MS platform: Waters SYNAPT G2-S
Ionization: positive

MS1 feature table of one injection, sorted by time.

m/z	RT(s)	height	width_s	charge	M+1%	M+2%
706.138	963	1.3e2	21	-	-	-
801.242	964	3.4e2	16	-	-	-
258.277	964	2.5e2	37	-	-	-
731.132	964	2.0e2	9	-	-	-
781.140	964	2.0e2	7	-	-	-
209.153	964	1.9e2	6	-	-	-
125.091	964	1.5e2	7	-	-	-
593.434	964	1.3e2	13	-	-	-
310.198	966	1.9e2	24	-	-	-
230.140	967	3.7e2	20	-	-	-
550.620	967	3.4e2	12	-	-	-
688.203	967	2.7e2	9	-	-	-
516.536	967	2.2e2	13	-	-	-
306.300	967	2.0e2	8	-	-	-
112.112	967	1.6e2	28	-	-	-
637.466	967	1.6e2	14	-	-	-
663.450	967	1.6e2	13	-	-	-
214.252	967	1.4e2	13	-	-	-
271.165	967	1.3e2	15	-	-	-
761.223	968	3.6e2	16	-	-	-
230.247	968	2.5e2	10	-	-	-
359.238	968	1.9e2	7	-	-	-
212.233	968	1.7e2	5	-	-	-
281.050	968	1.7e2	14	-	-	-
712.204	968	1.2e2	20	-	-	-
280.095	969	2.4e2	8	-	-	-
346.314	969	1.6e2	7	-	-	-
355.067	969	1.5e2	6	-	-	-
835.220	969	1.2e2	21	-	-	-
399.246	969	1.2e2	6	-	-	-
693.183	970	2.0e2	21	-	-	-
125.107	970	1.6e2	20	-	-	-
781.149	971	2.5e2	23	-	-	-
706.126	971	2.2e2	43	-	-	-
332.885	971	1.6e2	11	-	-	-
129.138	972	1.4e2	15	-	-	-
664.452	972	1.3e2	10	-	-	-
707.117	972	1.2e2	13	-	-	-
375.214	973	3.2e2	12	-	-	-
175.134	974	2.0e2	17	-	-	-
346.306	974	1.8e2	7	-	-	-
538.161	974	1.8e2	6	-	-	-
705.125	975	3.3e2	32	-	-	-
280.098	975	2.4e2	3	-	-	-
103.075	976	2.2e2	16	-	-	-
537.158	976	1.6e2	23	-	-	-
707.132	979	1.4e2	18	-	-	-
710.213	981	3.7e2	6	-	-	-
199.180	981	1.7e2	7	-	-	-
286.337	981	1.4e2	14	-	-	-
312.362	982	1.6e2	12	-	-	-
488.508	983	1.7e2	18	-	-	-
157.132	983	1.2e2	24	-	-	-
129.102	984	2.1e2	16	-	-	-
167.153	984	1.5e2	13	-	-	-
355.066	985	1.8e2	6	-	-	-
802.241	985	1.6e2	67	-	-	-
159.007	985	1.5e2	21	-	-	-
731.132	986	2.9e2	6	-	-	-
833.245	987	4.6e2	7	1	59	-
230.140	987	3.8e2	17	-	-	-
687.198	987	3.8e2	15	-	-	-
269.302	987	2.4e2	11	-	-	-
376.354	987	2.1e2	16	-	-	-
613.181	987	1.8e2	15	-	-	-
139.914	987	1.7e2	36	-	-	-
658.508	987	1.5e2	9	-	-	-
570.593	987	1.5e2	38	-	-	-
376.215	987	1.3e2	15	-	-	-
178.873	988	2.7e2	5	-	-	-
659.480	988	2.0e2	7	-	-	-
460.476	988	1.7e2	8	-	-	-
181.166	988	1.6e2	6	-	-	-
402.407	988	1.2e2	16	-	-	-
800.246	990	4.4e2	13	-	-	-
801.239	990	3.3e2	22	-	-	-
139.123	990	2.7e2	39	-	-	-
359.240	990	1.7e2	6	-	-	-
132.055	990	1.3e2	10	-	-	-
693.184	991	2.7e2	13	-	-	-
165.112	991	2.4e2	9	-	-	-
348.323	991	2.4e2	25	-	-	-
217.104	991	1.9e2	37	-	-	-
663.445	991	1.5e2	14	-	-	-
363.372	991	1.4e2	8	-	-	-
158.010	991	1.4e2	12	-	-	-
779.155	991	1.3e2	20	-	-	-
389.396	991	1.3e2	13	-	-	-
625.310	991	1.2e2	9	-	-	-
207.121	992	1.7e2	13	-	-	-
836.232	992	1.6e2	8	-	-	-
550.620	993	4.5e2	5	-	-	-
133.063	993	4.0e2	17	-	-	-
169.133	993	2.9e2	7	-	-	-
230.137	993	2.2e2	7	-	-	-
802.231	993	1.9e2	14	-	-	-
187.127	993	1.5e2	15	-	-	-
663.454	993	1.4e2	8	-	-	-
359.237	994	3.1e2	4	-	-	-
761.213	994	2.8e2	16	1	38	-
